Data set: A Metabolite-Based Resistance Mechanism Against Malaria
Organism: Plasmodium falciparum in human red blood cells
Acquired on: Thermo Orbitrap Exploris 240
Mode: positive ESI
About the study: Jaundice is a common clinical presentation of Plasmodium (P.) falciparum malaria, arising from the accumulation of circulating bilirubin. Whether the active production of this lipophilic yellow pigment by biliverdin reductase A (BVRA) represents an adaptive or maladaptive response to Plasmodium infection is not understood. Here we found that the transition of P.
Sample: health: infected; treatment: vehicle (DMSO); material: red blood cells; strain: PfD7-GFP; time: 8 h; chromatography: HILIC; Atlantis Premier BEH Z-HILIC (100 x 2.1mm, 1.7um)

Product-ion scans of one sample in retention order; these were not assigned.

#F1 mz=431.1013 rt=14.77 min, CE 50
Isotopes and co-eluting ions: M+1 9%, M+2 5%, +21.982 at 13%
[55.018,42]
[77.056,33]
[84.044,70]
[85.040,51]
[112.039,40]
[126.034,100]
[130.050,86]
[132.958,37]
[177.033,97]
[185.038,38]
[231.044,63]
[296.308,36]
[302.060,57]

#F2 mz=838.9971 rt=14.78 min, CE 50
[110.072,100]
[134.298,60]
[277.052,71]
[394.957,62]

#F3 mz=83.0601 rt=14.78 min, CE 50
[42.034,100]
[83.060,29]

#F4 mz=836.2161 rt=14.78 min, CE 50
[110.071,100]
[117.569,79]
[151.395,75]
[191.101,76]

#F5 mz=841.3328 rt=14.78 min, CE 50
[445.208,26]
[467.187,26]
[524.249,30]
[538.225,26]
[553.311,27]
[637.337,30]
[654.358,100]
[655.363,35]
[656.366,26]
[749.433,30]
[767.444,83]
[768.446,42]
[804.453,26]
[828.430,23]

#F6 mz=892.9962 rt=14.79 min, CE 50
[890.050,100]

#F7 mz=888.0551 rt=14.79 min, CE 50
[110.071,100]
[116.635,46]
[143.863,43]
[228.421,52]
[444.135,48]

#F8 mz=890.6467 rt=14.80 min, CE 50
[484.285,25]
[553.310,36]
[621.350,27]
[636.845,25]
[654.360,100]
[655.359,25]
[726.390,28]
[749.434,32]
[767.431,85]
[768.451,51]
[772.424,44]
[813.422,30]
[822.087,25]
[866.494,59]

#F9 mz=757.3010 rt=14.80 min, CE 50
[416.925,100]
[645.533,84]

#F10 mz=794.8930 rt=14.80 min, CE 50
[86.089,54]
[110.072,60]
[161.002,64]
[228.434,100]

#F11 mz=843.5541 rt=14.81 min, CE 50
[654.364,71]
[688.876,74]
[840.294,100]

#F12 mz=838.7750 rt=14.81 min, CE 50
[94.050,59]
[110.071,100]
[131.990,45]
[384.123,61]

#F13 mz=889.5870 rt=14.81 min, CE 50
[110.071,100]
[120.081,38]
[129.103,39]
[454.125,13]

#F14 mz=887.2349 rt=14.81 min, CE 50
[110.071,100]
[180.231,83]
[222.803,68]
[418.402,80]
[707.288,79]
[737.455,70]
[863.902,78]

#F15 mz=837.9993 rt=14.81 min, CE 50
[99.875,93]
[110.071,100]
[365.421,88]
[565.166,75]

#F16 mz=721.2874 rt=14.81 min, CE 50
[432.162,100]

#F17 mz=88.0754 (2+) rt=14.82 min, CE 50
[43.018,19]
[43.054,9]
[46.796,8]
[69.485,11]
[70.065,59]
[88.076,100]
[104.289,8]

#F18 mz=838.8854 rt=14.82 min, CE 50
[103.977,81]
[110.071,100]
[321.367,79]
[399.999,76]
[652.159,72]

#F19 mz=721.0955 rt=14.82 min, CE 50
[737.242,80]
[1111.073,72]
[1399.137,84]
[2373.915,87]
[3879.090,87]
[5222.566,100]

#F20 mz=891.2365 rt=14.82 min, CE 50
[441.194,39]
[466.275,32]
[553.313,66]
[654.357,100]
[655.362,34]
[693.386,38]
[767.445,93]
[768.445,47]
[772.424,39]
[820.488,38]
[821.475,43]
[866.502,46]
[888.052,36]
[889.347,55]

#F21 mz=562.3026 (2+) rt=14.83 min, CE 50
[165.640,100]
[223.387,98]
[495.501,99]

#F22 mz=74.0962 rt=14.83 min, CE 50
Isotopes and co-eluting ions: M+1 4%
[46.065,11]
[74.096,100]

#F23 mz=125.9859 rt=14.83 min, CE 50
[84.960,100]
[89.957,50]
[108.044,85]

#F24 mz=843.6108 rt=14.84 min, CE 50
[516.492,100]

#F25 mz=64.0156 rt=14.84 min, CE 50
[61.454,100]

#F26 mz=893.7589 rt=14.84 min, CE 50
[825.168,100]
[883.802,79]

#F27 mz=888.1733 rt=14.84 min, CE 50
[571.415,99]
[697.321,100]

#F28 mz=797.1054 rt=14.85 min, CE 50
[445.208,36]
[553.303,54]
[636.836,45]
[654.356,90]
[693.877,41]
[767.448,100]
[768.445,47]
[772.432,46]
[794.418,35]

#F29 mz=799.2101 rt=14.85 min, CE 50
[767.443,100]

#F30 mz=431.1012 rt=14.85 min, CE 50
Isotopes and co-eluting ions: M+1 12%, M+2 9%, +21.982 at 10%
[84.045,84]
[126.035,44]
[130.050,41]
[177.033,100]
[231.044,47]
